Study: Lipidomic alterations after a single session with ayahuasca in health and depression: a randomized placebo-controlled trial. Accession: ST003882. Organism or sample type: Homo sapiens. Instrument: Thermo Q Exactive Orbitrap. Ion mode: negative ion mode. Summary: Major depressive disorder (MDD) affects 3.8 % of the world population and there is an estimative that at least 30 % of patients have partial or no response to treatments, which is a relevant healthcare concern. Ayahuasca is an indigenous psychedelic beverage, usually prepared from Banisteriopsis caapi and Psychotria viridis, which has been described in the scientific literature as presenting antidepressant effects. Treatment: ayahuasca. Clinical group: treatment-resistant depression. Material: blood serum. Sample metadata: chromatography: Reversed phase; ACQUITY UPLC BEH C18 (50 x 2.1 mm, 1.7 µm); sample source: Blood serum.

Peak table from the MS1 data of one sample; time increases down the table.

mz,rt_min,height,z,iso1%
209.0671,12.41,2.7e5,-,-
397.2236,12.41,2.6e5,-,-
371.2799,12.41,2.4e5,-,-
382.3409,12.41,2.3e5,-,-
214.1085,12.41,2.2e5,-,-
141.0225,12.41,2.2e5,-,-
217.0139,12.42,3.1e5,-,-
495.4413,12.42,2.7e5,-,-
385.1873,12.43,3.6e5,-,-
266.1514,12.43,3.6e5,-,-
192.1394,12.43,3.3e5,-,-
305.1758,12.43,3.2e5,-,-
389.2899,12.43,2.0e5,-,-
387.2752,12.43,2.0e5,-,-
391.2337,12.43,2.0e5,-,-
467.3126,12.45,4.0e5,-,-
313.1749,12.45,3.5e5,-,-
216.9919,12.45,3.3e5,-,-
523.0206,12.45,2.6e5,-,-
144.1110,12.45,2.5e5,-,-
467.2054,12.45,2.4e5,-,-
475.1745,12.45,2.4e5,-,-
145.0869,12.45,2.1e5,-,-
166.0872,12.46,2.6e5,-,-
413.2541,12.46,2.4e5,-,-
621.0010,12.46,2.2e5,-,-
301.1293,12.47,4.3e5,-,-
313.2748,12.47,3.3e5,-,-
487.2906,12.47,2.8e5,-,-
483.1730,12.47,2.3e5,-,-
327.2176,12.48,2.6e5,-,-
282.2521,12.48,2.5e5,-,-
369.2640,12.48,2.4e5,-,-
214.1893,12.48,2.1e5,-,-
117.9191,12.50,3.8e5,-,-
477.2702,12.50,2.7e5,-,-
279.1636,12.50,2.2e5,-,-
397.1995,12.50,2.0e5,-,-
150.0016,12.50,1.6e5,-,-
305.1606,12.51,4.5e5,-,-
309.1736,12.51,4.4e5,-,-
311.1267,12.51,2.9e5,-,-
437.1947,12.51,2.6e5,-,-
211.0975,12.51,2.3e5,-,-
288.0307,12.51,2.1e5,-,-
358.9616,12.51,2.0e5,-,-
351.1575,12.51,2.0e5,-,-
197.9631,12.52,2.8e5,-,-
343.1395,12.52,2.5e5,-,-
431.2644,12.52,2.1e5,-,-
112.0768,12.52,2.0e5,-,-
267.2330,12.52,1.9e5,-,-
111.0451,12.52,1.9e5,-,-
258.9842,12.52,1.8e5,-,-
217.0139,12.53,3.0e5,-,-
320.1097,12.53,2.4e5,-,-
369.1683,12.53,1.7e5,-,-
287.1501,12.54,3.8e5,-,-
267.1238,12.54,2.5e5,-,-
195.1026,12.54,2.2e5,-,-
212.1292,12.56,3.7e5,-,-
355.1766,12.56,3.5e5,-,-
133.9917,12.56,3.4e5,-,-
509.3512,12.56,3.3e5,-,-
253.1074,12.56,2.6e5,-,-
467.3739,12.56,2.6e5,-,-
151.0763,12.56,2.5e5,-,-
293.0799,12.56,2.4e5,-,-
377.2178,12.56,2.3e5,-,-
275.1138,12.56,1.9e5,-,-
427.3059,12.56,1.8e5,-,-
461.2393,12.57,4.4e5,-,-
369.1914,12.57,2.7e5,-,-
359.2440,12.57,2.5e5,-,-
495.2240,12.57,2.3e5,-,-
287.0447,12.57,2.2e5,-,-
355.2123,12.57,2.1e5,-,-
552.2658,12.57,2.0e5,-,-
433.2806,12.57,1.9e5,-,-
469.2210,12.57,1.9e5,-,-
187.1339,12.58,3.7e5,-,-
184.0978,12.58,3.1e5,-,-
443.0451,12.58,2.0e5,-,-
166.0872,12.58,2.0e5,-,-
547.3116,12.58,1.9e5,-,-
450.1977,12.59,2.7e5,-,-
561.3263,12.59,2.4e5,-,-
325.1420,12.59,2.4e5,-,-
231.1236,12.59,2.3e5,-,-
315.2538,12.59,2.1e5,-,-
487.2545,12.59,2.1e5,-,-
341.2228,12.59,2.1e5,-,-
353.2154,12.59,2.0e5,-,-
141.0921,12.59,1.7e5,-,-
351.1215,12.60,3.3e5,-,-
467.2052,12.60,2.8e5,-,-
425.2759,12.60,2.7e5,-,-
523.2557,12.60,2.6e5,-,-
197.0819,12.60,2.5e5,-,-
371.2799,12.60,2.1e5,-,-
282.9809,12.60,1.9e5,-,-
405.2128,12.61,3.9e5,-,-
194.9886,12.61,2.7e5,-,-
509.2519,12.61,2.3e5,-,-
285.1708,12.63,4.0e5,-,-
431.1921,12.63,2.3e5,-,-
160.9738,12.64,4.4e5,-,-
209.9689,12.64,4.0e5,-,-
153.0920,12.64,3.7e5,-,-
110.9757,12.64,2.8e5,-,-
389.2904,12.64,2.2e5,-,-
449.1947,12.64,2.1e5,-,-
217.0133,12.65,2.8e5,-,-
469.1574,12.65,2.7e5,-,-
461.2753,12.65,2.6e5,-,-
361.0119,12.65,2.6e5,-,-
477.2699,12.65,2.4e5,-,-
126.9050,12.65,2.2e5,-,-
501.2708,12.65,2.1e5,-,-
380.1572,12.65,2.1e5,-,-
167.0713,12.65,1.8e5,-,-
394.1735,12.66,4.0e5,-,-
313.1294,12.66,3.6e5,-,-
101.9337,12.66,3.5e5,-,-
447.2232,12.66,3.0e5,-,-
438.1980,12.66,2.9e5,-,-
395.1835,12.66,2.7e5,-,-
329.1969,12.66,2.5e5,-,-
243.1963,12.66,2.2e5,-,-
314.1684,12.66,2.1e5,-,-
165.0668,12.66,2.1e5,-,-
317.1241,12.66,1.9e5,-,-
327.1905,12.67,4.3e5,-,-
203.0926,12.67,2.6e5,-,-
424.1792,12.67,2.6e5,-,-
247.1185,12.67,2.4e5,-,-
339.1577,12.67,2.3e5,-,-
353.1992,12.67,2.2e5,-,-
397.2443,12.67,2.2e5,-,-
439.2100,12.67,2.2e5,-,-
325.1652,12.67,2.1e5,-,-
359.2439,12.69,2.2e5,-,-
214.1894,12.69,1.8e5,-,-
401.1814,12.70,4.1e5,-,-
159.1025,12.70,2.0e5,-,-
427.2338,12.70,1.9e5,-,-
552.2655,12.70,1.8e5,-,-
281.1744,12.70,1.8e5,-,-
329.2332,12.71,3.2e5,-,-
355.2123,12.71,2.2e5,-,-
387.2387,12.71,2.0e5,-,-
309.2049,12.72,2.6e5,-,-
216.9919,12.73,3.0e5,-,-
125.9947,12.73,2.9e5,-,-
253.1433,12.73,2.5e5,-,-
341.1602,12.73,2.3e5,-,-
361.0421,12.73,2.2e5,-,-
320.1097,12.73,2.1e5,-,-
153.0225,12.75,2.4e5,-,-
425.1587,12.75,2.1e5,-,-
118.9181,12.75,1.6e5,-,-
343.1399,12.76,2.4e5,-,-
353.3059,12.76,1.9e5,-,-
293.0799,12.77,3.2e5,-,-
211.0976,12.77,2.5e5,-,-
385.2595,12.77,2.3e5,-,-
122.0329,12.77,1.9e5,-,-
283.1183,12.77,1.9e5,-,-
391.1976,12.77,1.8e5,-,-
204.0262,12.77,1.7e5,-,-
315.2539,12.77,1.7e5,-,-
395.1837,12.78,2.9e5,-,-
351.2518,12.78,2.1e5,-,-
409.1991,12.78,1.9e5,-,-
275.1137,12.78,1.8e5,-,-
427.1738,12.78,1.5e5,-,-
367.1526,12.79,3.3e5,-,-
424.1788,12.79,2.6e5,-,-
494.2242,12.79,2.3e5,-,-
208.0154,12.79,2.3e5,-,-
432.9506,12.79,2.2e5,-,-
253.1076,12.79,2.1e5,-,-
536.2709,12.79,2.0e5,-,-
382.3408,12.79,1.9e5,-,-
436.1825,12.81,2.7e5,-,-
125.0431,12.81,2.5e5,-,-
517.3006,12.81,2.3e5,-,-
125.0607,12.81,2.3e5,-,-
369.1681,12.81,2.2e5,-,-
523.2558,12.81,1.8e5,-,-
478.2291,12.82,2.6e5,-,-
131.0713,12.82,2.4e5,-,-
443.2285,12.82,2.2e5,-,-
395.1475,12.82,1.9e5,-,-
201.1497,12.82,1.8e5,-,-
594.3129,12.82,1.8e5,-,-
141.0536,12.82,1.7e5,-,-
241.0717,12.83,3.3e5,-,-
487.2902,12.83,1.8e5,-,-
186.0310,12.83,1.5e5,-,-
341.1605,12.84,1.9e5,-,-
371.2801,12.85,2.3e5,-,-
165.0668,12.85,2.1e5,-,-
420.1870,12.85,1.9e5,-,-
339.1214,12.87,2.6e5,-,-
166.0873,12.87,1.8e5,-,-
267.2330,12.87,1.7e5,-,-
217.0139,12.88,2.5e5,-,-
381.1320,12.88,2.2e5,-,-
465.9866,12.88,1.8e5,-,-
397.2448,12.88,1.6e5,-,-
279.1004,12.89,2.8e5,-,-
459.3267,12.89,2.6e5,-,-
419.2649,12.89,2.3e5,-,-
343.2123,12.89,2.2e5,-,-
407.1474,12.89,1.7e5,-,-
141.0225,12.89,1.7e5,-,-
450.1981,12.90,2.2e5,-,-
391.1526,12.90,1.8e5,-,-
353.2158,12.90,1.8e5,-,-
321.1110,12.91,3.7e5,-,-
411.1789,12.91,3.6e5,-,-
397.1619,12.91,3.1e5,-,-
230.9147,12.91,2.7e5,-,-
452.2135,12.91,2.2e5,-,-
302.9990,12.91,1.9e5,-,-
455.2055,12.91,1.8e5,-,-
449.1944,12.91,1.8e5,-,-
330.1647,12.91,1.7e5,-,-
451.2105,12.93,3.8e5,-,-
484.3123,12.93,3.7e5,-,-
341.2229,12.93,3.1e5,-,-
355.1527,12.93,2.7e5,-,-
401.1812,12.93,2.4e5,-,-
317.1240,12.93,2.1e5,-,-
179.9555,12.93,2.1e5,-,-
215.0098,12.93,1.9e5,-,-
469.2209,12.93,1.8e5,-,-
260.9463,12.94,3.9e5,-,-
423.1791,12.94,3.6e5,-,-
281.0366,12.94,2.4e5,-,-
395.1660,12.94,2.3e5,-,-
259.0823,12.94,2.3e5,-,-
283.1184,12.94,2.2e5,-,-
494.2242,12.94,2.0e5,-,-
145.0869,12.94,1.9e5,-,-
415.1741,12.94,1.8e5,-,-
291.1450,12.94,1.6e5,-,-
369.1270,12.95,4.6e5,-,-
206.9745,12.95,3.7e5,-,-
323.1265,12.95,2.4e5,-,-
339.1576,12.95,2.3e5,-,-
383.3165,12.95,2.0e5,-,-
531.3168,12.95,1.6e5,-,-
341.2060,12.95,1.3e5,-,-
108.9964,12.96,3.4e5,-,-
353.1731,12.96,2.8e5,-,-
325.1057,12.96,2.2e5,-,-
355.2125,12.96,1.9e5,-,-
367.1343,12.96,1.9e5,-,-
159.9788,12.97,4.4e5,-,-
222.9519,12.97,4.1e5,-,-
307.0954,12.97,4.0e5,-,-
295.0953,12.97,3.3e5,-,-
155.9111,12.97,2.9e5,-,-
365.1730,12.97,2.2e5,-,-
355.1117,12.97,1.9e5,-,-
137.0608,12.97,1.5e5,-,-
197.9301,12.98,3.7e5,-,-
134.8947,12.98,3.6e5,-,-
349.1420,12.98,3.3e5,-,-
325.1421,12.98,2.5e5,-,-
299.1134,12.98,2.2e5,-,-
495.4423,12.98,2.0e5,-,-
495.2376,12.98,2.0e5,-,-
369.1680,12.98,1.9e5,-,-
371.1238,12.98,1.8e5,-,-
397.1997,13.00,2.3e5,-,-
277.9361,13.00,2.1e5,-,-
337.1060,13.00,2.1e5,-,-
425.1948,13.00,2.0e5,-,-
481.2218,13.00,1.8e5,-,-
392.1564,13.00,1.7e5,-,-
410.1623,13.01,3.8e5,-,-
173.8856,13.01,3.6e5,-,-
253.0847,13.01,2.5e5,-,-
509.2518,13.01,2.4e5,-,-
271.1553,13.01,2.4e5,-,-
152.9366,13.01,2.3e5,-,-
421.1636,13.01,2.0e5,-,-
335.1266,13.02,3.4e5,-,-
200.9047,13.02,2.3e5,-,-
536.2710,13.02,1.9e5,-,-
214.1086,13.02,1.9e5,-,-
286.9688,13.02,1.9e5,-,-
256.2001,13.02,1.7e5,-,-
385.2596,13.02,1.5e5,-,-
353.1371,13.03,4.5e5,-,-
341.1370,13.03,3.7e5,-,-
295.1313,13.03,2.2e5,-,-
413.1947,13.03,2.1e5,-,-
531.2820,13.03,2.0e5,-,-
356.1713,13.03,1.6e5,-,-
188.0352,13.04,4.5e5,-,-
144.8696,13.04,2.5e5,-,-
409.1992,13.04,2.3e5,-,-
411.1621,13.04,2.2e5,-,-
407.1477,13.04,2.1e5,-,-
309.2050,13.04,2.0e5,-,-
401.2543,13.04,2.0e5,-,-
464.2132,13.04,1.9e5,-,-
567.2948,13.04,1.4e5,-,-
173.0041,13.05,4.6e5,-,-
381.1684,13.05,3.4e5,-,-
146.8667,13.05,2.5e5,-,-
319.1398,13.05,2.2e5,-,-
269.1030,13.05,1.9e5,-,-
435.2156,13.05,1.9e5,-,-
383.1431,13.07,3.5e5,-,-
211.9531,13.07,2.6e5,-,-
511.3303,13.07,2.2e5,-,-
335.2357,13.07,2.1e5,-,-
367.2615,13.07,1.9e5,-,-
275.1138,13.07,1.8e5,-,-
396.1461,13.08,4.1e5,-,-
243.9530,13.08,2.4e5,-,-
250.9172,13.08,2.1e5,-,-
391.1528,13.08,2.0e5,-,-
453.1898,13.08,1.7e5,-,-
150.0018,13.09,2.1e5,-,-
327.2175,13.09,1.9e5,-,-
438.1978,13.09,1.7e5,-,-
203.0926,13.10,2.4e5,-,-
131.0713,13.10,1.7e5,-,-
323.0210,13.11,3.2e5,-,-
130.9921,13.12,3.8e5,-,-
491.2452,13.12,2.9e5,-,-
255.0876,13.12,2.6e5,-,-
354.0140,13.12,2.6e5,-,-
774.5435,13.12,2.5e5,-,-
247.1186,13.12,2.2e5,-,-
385.2233,13.12,2.0e5,-,-
206.9945,13.12,1.9e5,-,-
175.0012,13.12,1.8e5,-,-
591.2795,13.14,4.2e5,1,38
520.2807,13.14,3.5e5,-,-
489.2478,13.14,3.5e5,-,-
380.0325,13.14,3.1e5,-,-
141.0225,13.14,2.9e5,-,-
112.0768,13.14,1.8e5,-,-
204.9937,13.15,4.3e5,-,-
220.9809,13.15,2.6e5,-,-
478.2295,13.15,2.5e5,-,-
365.9560,13.15,2.3e5,-,-
332.9203,13.16,4.0e5,-,-
618.2984,13.16,3.9e5,-,-
340.9343,13.16,2.5e5,-,-
139.0764,13.16,2.1e5,-,-
353.1730,13.16,1.8e5,-,-
165.0669,13.16,1.7e5,-,-
258.9841,13.17,3.9e5,-,-
359.9392,13.17,3.4e5,-,-
243.0873,13.17,2.8e5,-,-
334.9175,13.17,2.7e5,-,-
531.2816,13.17,2.6e5,-,-
357.9679,13.17,2.0e5,-,-
361.0423,13.17,2.0e5,-,-
423.2602,13.17,1.5e5,-,-
159.1026,13.18,2.3e5,-,-
425.0534,13.18,2.2e5,-,-
375.2387,13.18,2.2e5,-,-
387.1661,13.18,2.1e5,-,-
199.1340,13.18,1.9e5,-,-
561.3268,13.18,1.6e5,-,-
367.2851,13.18,1.5e5,-,-
338.9372,13.20,3.1e5,-,-
229.0713,13.20,2.4e5,-,-
333.1922,13.20,2.2e5,-,-
125.0971,13.20,2.0e5,-,-
125.0431,13.21,3.7e5,-,-
441.9421,13.21,3.0e5,-,-
225.9945,13.21,2.9e5,-,-
256.9342,13.21,1.9e5,-,-
493.3385,13.22,4.5e5,-,-
199.0455,13.22,4.0e5,-,-
241.0700,13.22,3.5e5,-,-
551.0319,13.22,3.3e5,-,-
371.2074,13.22,3.3e5,-,-
429.2492,13.22,2.3e5,-,-
489.2702,13.22,2.1e5,-,-
431.0299,13.22,1.9e5,-,-
417.2494,13.22,1.8e5,-,-
146.9690,13.22,1.6e5,-,-
444.9847,13.23,4.6e5,-,-
547.9898,13.23,3.7e5,-,-
282.9756,13.23,2.7e5,-,-
307.9976,13.23,2.4e5,-,-
319.0337,13.23,2.2e5,-,-
479.3224,13.23,1.9e5,-,-
440.9646,13.24,4.6e5,-,-
